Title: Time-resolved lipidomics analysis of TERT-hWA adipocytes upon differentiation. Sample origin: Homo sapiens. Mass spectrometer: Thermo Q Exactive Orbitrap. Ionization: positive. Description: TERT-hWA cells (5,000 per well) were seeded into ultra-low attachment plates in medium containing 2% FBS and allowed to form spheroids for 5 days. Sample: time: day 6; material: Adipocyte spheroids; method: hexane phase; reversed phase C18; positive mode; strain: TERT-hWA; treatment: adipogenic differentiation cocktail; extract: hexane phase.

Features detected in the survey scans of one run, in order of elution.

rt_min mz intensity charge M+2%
22.09 569.4342 4.5e5 1 -
22.09 255.0591 3.1e5 - -
22.09 869.7581 2.7e5 1 -
22.13 429.2408 3.0e5 1 -
22.22 956.8654 3.7e5 1 -
22.31 488.8732 5.2e5 - -
22.31 634.8770 2.8e5 - -
22.36 369.3521 9.4e7 1 4
22.36 675.6786 2.0e7 1 12
22.36 391.2847 7.8e6 1 3
22.36 1026.9967 1.7e6 1 34
22.36 419.3162 7.5e5 1 -
22.36 498.9020 7.2e5 1 -
22.36 420.8855 7.2e5 - -
22.36 371.3160 6.9e5 1 -
22.36 312.3627 6.8e5 - -
22.36 386.3784 6.3e5 1 -
22.36 330.2195 3.2e5 - -
22.36 838.7863 3.1e5 1 -
22.36 703.7098 3.0e5 1 -
22.36 624.8482 2.9e5 - -
22.36 257.2266 2.7e5 - -
22.40 904.8336 7.7e6 1 22
22.40 680.6339 2.3e6 1 13
22.40 674.6724 1.3e6 - -
22.40 909.7890 1.1e6 1 25
22.40 556.8607 4.0e5 - -
22.40 447.3475 3.5e5 1 -
22.40 361.2225 3.5e5 - -
22.45 362.9266 1.3e6 1 -
22.45 430.9144 1.1e6 - -
22.45 388.3426 2.7e5 1 -
22.49 283.2635 4.4e5 - -
22.49 410.8568 2.9e5 - -
22.53 294.9392 7.7e5 - -
22.58 878.8183 3.8e6 1 19
22.62 883.7738 1.3e6 1 20
22.89 852.8027 7.5e5 1 18
22.89 857.7583 4.2e5 1 -
22.98 958.8813 5.6e5 1 26
22.98 963.8367 2.8e5 1 25
23.29 932.8657 4.5e5 1 24
23.34 429.2409 3.1e5 1 -
23.57 906.8513 3.8e5 1 22
25.18 569.4341 4.8e5 - -
26.86 384.7726 5.6e5 - -
26.99 548.5047 4.3e6 - -
26.99 526.3622 7.6e5 1 -
26.99 550.5113 3.4e5 1 -
26.99 424.3638 3.2e5 - -
26.99 251.0471 3.1e5 - -
27.08 351.5780 4.5e5 - -
27.12 468.3903 3.1e5 - -
27.16 549.5081 1.7e6 - -
27.25 351.2435 7.1e5 - -
27.34 394.3532 4.7e5 - -
27.39 492.4056 4.5e5 1 -
27.39 526.8640 4.2e5 - -
27.39 545.3401 4.2e5 - -
27.39 385.2742 2.7e5 2 -
27.43 313.1437 2.3e6 - -
27.43 327.0084 2.1e6 - -
27.43 313.1929 5.8e5 - -
27.70 329.0054 2.0e6 - -
27.70 369.1255 5.2e5 - -
27.70 378.2491 2.7e5 - -
27.74 327.0783 9.1e5 - -
27.78 279.1594 6.4e6 - -
27.78 251.1856 7.7e5 - -
27.78 297.2426 2.9e5 1 -
27.83 331.0024 6.4e5 - -
28.05 284.9615 1.1e6 - -
28.05 286.9585 1.1e6 1 -
28.05 304.2486 8.4e5 - -
28.05 287.2220 5.0e5 - -
28.23 314.1471 5.1e5 - -
28.36 271.1461 4.9e5 - -
28.62 288.9556 3.7e5 - -
28.67 399.2299 2.7e5 - -
28.97 280.1628 1.1e6 - -
29.02 277.1286 4.6e5 - -
29.64 259.1907 5.2e5 - -
29.72 331.2027 2.8e5 - -
30.34 267.1723 3.1e5 - -
30.48 526.4323 3.5e5 - -
31.67 482.4059 4.4e5 - -
31.67 554.4633 3.3e5 - -
31.80 438.3796 5.2e5 - -
31.93 441.2983 3.1e5 - -
32.02 393.2981 2.8e5 1 -
32.07 309.2040 2.8e5 - -
32.11 284.9105 3.0e5 - -
32.20 383.2046 5.3e5 - -
32.29 413.2668 2.9e6 1 4
32.38 553.4600 7.8e5 - -
32.38 302.1448 3.9e5 - -
32.38 267.1958 3.1e5 - -
32.46 335.1256 9.1e5 - -
32.51 301.1414 2.1e6 - -
32.55 352.8979 8.5e5 - -
32.55 340.9291 5.0e5 1 -
32.55 272.9417 3.8e5 - -
32.55 354.8948 2.7e5 - -
32.60 420.8855 9.7e5 1 33
32.60 488.8732 8.5e5 - -
32.60 273.1676 8.3e5 1 -
32.60 556.8607 6.8e5 - -
32.60 624.8480 5.9e5 - -
32.60 692.8353 5.0e5 - -
32.60 255.0590 4.9e5 - -
32.60 326.3784 4.5e5 1 -
32.60 760.8228 4.1e5 - -
32.60 408.9168 4.0e5 - -
32.60 476.9045 3.9e5 1 -
32.60 299.1105 3.9e5 - -
32.60 447.9046 3.6e5 - -
32.60 379.9170 3.5e5 - -
32.60 828.8100 3.3e5 - -
32.60 515.8924 3.2e5 - -
32.60 544.8920 3.2e5 - -
32.64 362.9265 1.7e7 1 2
32.64 430.9143 1.7e7 1 3
32.64 498.9018 1.2e7 1 3
32.64 566.8893 8.9e6 1 4
32.64 294.9392 8.8e6 1 -
32.64 634.8767 7.3e6 1 4
32.64 702.8641 6.1e6 1 3
32.64 770.8515 5.0e6 1 3
32.64 838.8389 3.6e6 1 4
32.64 906.8265 2.6e6 1 5
32.64 974.8140 1.9e6 1 4
32.64 1042.8017 1.5e6 1 -
32.64 736.8578 1.4e6 1 -
32.64 804.8452 1.3e6 1 -
32.64 668.8705 1.2e6 - -
32.64 872.8328 1.1e6 1 -
32.64 1110.7891 1.0e6 1 -
32.64 940.8204 8.8e5 1 -
32.64 1178.7772 5.7e5 1 -
32.64 1008.8080 5.6e5 - -
32.64 1076.7957 4.2e5 - -
32.64 600.8832 3.8e5 - -
32.64 805.3471 3.7e5 - -
32.64 737.3596 3.7e5 - -
32.64 873.3344 3.3e5 2 -
32.64 771.3532 3.3e5 - -
32.64 703.3657 3.1e5 - -
32.64 259.1519 3.0e5 - -
32.64 839.3407 3.0e5 2 -
32.64 1144.7838 2.9e5 - -
32.64 941.3222 2.8e5 - -
32.64 907.3279 2.8e5 2 -
32.64 765.8373 2.8e5 - -
32.69 378.9007 8.6e5 - -
32.69 446.8883 8.2e5 - -
32.69 514.8760 5.7e5 - -
32.69 300.8956 5.3e5 - -
32.69 310.9131 4.9e5 - -
32.69 582.8633 4.0e5 - -
32.69 436.8711 3.6e5 - -
32.69 324.2172 3.2e5 - -
32.69 650.8508 3.0e5 - -
32.69 504.8590 2.9e5 - -
32.69 718.8382 2.7e5 - -
32.69 572.8467 2.7e5 - -
